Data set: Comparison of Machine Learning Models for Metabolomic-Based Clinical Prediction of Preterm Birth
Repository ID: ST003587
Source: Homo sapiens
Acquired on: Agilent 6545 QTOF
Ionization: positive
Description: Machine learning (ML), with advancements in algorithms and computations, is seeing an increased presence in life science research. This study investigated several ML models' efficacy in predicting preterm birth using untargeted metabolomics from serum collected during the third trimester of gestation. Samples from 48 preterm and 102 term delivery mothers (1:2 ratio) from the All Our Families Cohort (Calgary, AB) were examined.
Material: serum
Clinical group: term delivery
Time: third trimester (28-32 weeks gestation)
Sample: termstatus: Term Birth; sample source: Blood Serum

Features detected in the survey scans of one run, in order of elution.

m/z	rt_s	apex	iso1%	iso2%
283.114	286	8.6e2	-	-
320.463	286	6.4e2	51	-
216.098	286	5.4e2	-	-
791.455	286	5.4e2	-	-
616.738	286	5.1e2	-	-
830.978	286	1.1e3	84	-
411.495	286	7.9e2	67	-
781.950	286	5.6e2	-	-
805.960	286	5.4e2	-	-
592.344	286	8.1e2	49	-
361.147	286	6.6e2	-	-
643.370	286	6.2e2	-	-
451.216	286	6.0e2	-	-
525.739	287	1.9e3	53	-
382.484	287	1.4e3	61	-
495.275	287	9.2e2	-	-
544.711	287	7.3e2	-	-
790.953	287	6.8e2	-	-
536.729	287	6.4e2	62	-
726.414	287	6.4e2	83	-
573.222	287	5.9e2	91	-
565.239	287	5.1e2	-	-
554.249	287	1.9e3	54	-
363.477	287	1.2e3	47	-
838.479	287	8.0e2	82	-
784.949	287	5.5e2	-	-
391.192	287	2.3e3	20	-
839.481	287	1.4e3	74	-
895.015	287	1.0e3	66	-
642.869	287	7.0e2	-	-
251.175	287	5.8e2	-	-
861.995	287	5.0e2	-	-
255.120	288	2.5e3	13	-
126.091	288	1.0e3	-	-
405.758	288	9.4e2	-	-
239.088	288	1.3e3	-	-
886.512	288	1.2e3	37	-
345.150	288	1.1e3	-	-
355.135	288	1.0e3	-	-
845.488	288	5.1e2	-	-
269.135	288	3.4e3	-	-
655.278	288	1.1e3	70	-
666.270	288	1.1e3	69	-
414.234	288	8.5e2	-	-
942.546	288	7.6e2	-	-
301.456	289	6.9e2	-	-
451.680	289	6.3e2	66	-
685.101	289	6.0e2	63	-
189.050	289	5.9e2	-	-
792.199	289	5.8e2	-	-
449.837	289	5.8e2	99	-
684.852	289	5.2e2	112	-
158.117	289	5.0e2	-	-
864.407	289	2.8e3	38	-
432.707	289	1.2e3	47	-
886.010	289	9.1e2	-	-
161.057	289	8.7e2	-	-
197.078	289	7.8e2	-	-
791.798	289	5.4e2	-	-
211.142	289	5.2e2	-	-
893.017	289	5.2e2	-	-
165.088	289	3.3e3	10	-
251.124	289	2.5e3	14	-
306.205	289	2.1e3	22	-
215.125	289	9.0e2	-	-
791.996	289	5.3e2	-	-
895.516	290	1.2e3	29	-
483.274	290	1.0e3	-	-
613.339	290	8.1e2	37	-
894.013	290	6.3e2	-	-
676.668	290	5.7e2	136	-
249.109	290	1.9e3	-	-
788.465	290	1.3e3	-	-
580.345	290	1.1e3	36	-
253.140	290	7.1e2	-	-
949.548	290	6.4e2	84	-
472.283	290	5.8e2	-	-
847.506	290	1.2e3	-	-
950.548	290	9.8e2	93	-
318.162	290	9.0e2	-	-
95.086	290	8.5e2	-	-
698.904	290	6.3e2	67	-
941.544	290	1.1e3	-	-
837.482	290	7.3e2	79	-
753.937	290	7.0e2	-	-
887.013	290	6.8e2	-	-
257.099	290	6.4e2	-	-
894.513	290	6.0e2	-	-
203.066	290	5.9e2	-	-
527.816	290	5.8e2	69	-
416.283	290	5.6e2	-	-
201.111	291	9.0e2	-	-
123.080	291	8.1e2	-	-
789.463	291	7.9e2	-	-
224.125	291	6.8e2	-	-
455.261	291	5.7e2	-	-
957.572	291	1.9e3	55	-
594.343	291	1.5e3	-	-
461.292	291	8.3e2	55	-
698.404	291	7.4e2	-	-
998.081	291	6.0e2	-	-
846.505	291	2.9e3	-	-
137.059	291	5.3e2	-	-
844.490	291	5.1e2	-	-
355.209	292	9.6e2	-	-
483.775	292	6.5e2	-	-
754.439	292	6.2e2	-	-
893.517	292	6.1e2	-	-
225.109	292	3.3e3	12	-
942.046	292	9.6e2	-	-
195.149	292	7.7e2	-	-
247.054	292	6.5e2	-	-
902.522	292	5.5e2	66	-
655.734	292	5.2e2	-	-
997.579	292	9.1e2	48	-
809.471	292	7.1e2	-	-
650.878	292	5.3e2	-	-
135.091	292	5.2e2	-	-
195.118	292	5.0e2	-	-
317.156	293	2.3e3	-	-
172.133	293	7.5e2	-	-
703.412	293	7.4e2	56	-
949.052	293	5.3e2	-	-
352.164	293	8.1e2	-	-
360.174	293	5.7e2	-	-
372.224	293	9.2e2	-	-
997.078	293	7.1e2	-	-
257.135	293	6.5e2	-	-
140.107	293	6.1e2	-	-
315.135	294	7.6e2	-	-
538.808	294	1.5e3	80	-
182.087	294	1.2e3	-	-
899.532	294	9.3e2	85	-
525.302	294	8.0e2	-	-
706.413	294	6.6e2	-	-
809.972	294	6.2e2	69	-
325.220	294	5.1e2	-	-
649.876	295	1.4e3	-	-
309.130	295	7.2e2	-	-
516.826	295	6.8e2	69	-
572.360	295	6.6e2	-	-
948.550	295	5.9e2	-	-
483.287	295	9.9e2	-	-
265.140	295	5.0e2	-	-
182.190	295	8.2e2	-	-
297.093	295	6.8e2	-	-
340.177	296	8.6e2	-	-
594.843	296	8.3e2	-	-
865.505	296	7.6e2	-	-
971.372	296	6.7e2	47	-
268.151	296	6.4e2	-	-
217.154	296	3.2e3	12	-
199.094	296	2.2e3	-	-
327.140	296	1.8e3	-	-
387.161	296	7.3e2	-	-
705.411	297	1.5e3	-	-
345.187	297	9.1e2	-	-
486.189	297	7.2e2	-	-
178.086	297	6.2e2	-	-
921.039	297	5.5e2	91	-
435.218	298	1.6e3	-	-
636.371	298	6.6e2	-	-
650.380	298	1.1e3	-	-
109.064	298	9.1e2	-	-
279.181	298	7.9e2	-	-
183.101	298	5.9e2	-	-
169.086	298	7.5e2	-	-
976.572	298	6.5e2	-	-
920.538	298	6.2e2	-	-
865.004	298	5.8e2	-	-
627.893	298	5.4e2	73	-
140.095	299	7.1e2	-	-
814.481	299	5.6e2	-	-
213.146	299	9.0e2	-	-
817.481	299	8.5e2	51	-
742.302	299	5.7e2	-	-
184.133	299	5.3e2	-	-
179.064	300	2.8e3	-	-
164.557	300	6.9e2	-	-
281.098	300	6.9e2	-	-
712.418	300	5.8e2	71	-
976.072	300	5.0e2	78	-
760.944	300	1.5e3	89	-
747.438	300	5.9e2	-	-
213.110	300	5.1e2	-	-
231.122	301	1.5e3	-	-
207.098	301	1.9e3	-	-
196.094	301	7.5e2	-	-
372.224	301	6.2e2	-	-
816.480	301	1.6e3	82	-
872.012	301	1.3e3	-	-
362.188	301	1.2e3	-	-
691.412	301	5.6e2	-	-
768.453	301	5.0e2	72	-
705.911	302	1.2e3	-	-
928.549	302	9.5e2	39	-
279.119	302	8.8e2	-	-
823.485	302	5.6e2	-	-
219.062	302	5.5e2	-	-
429.169	302	5.4e2	-	-
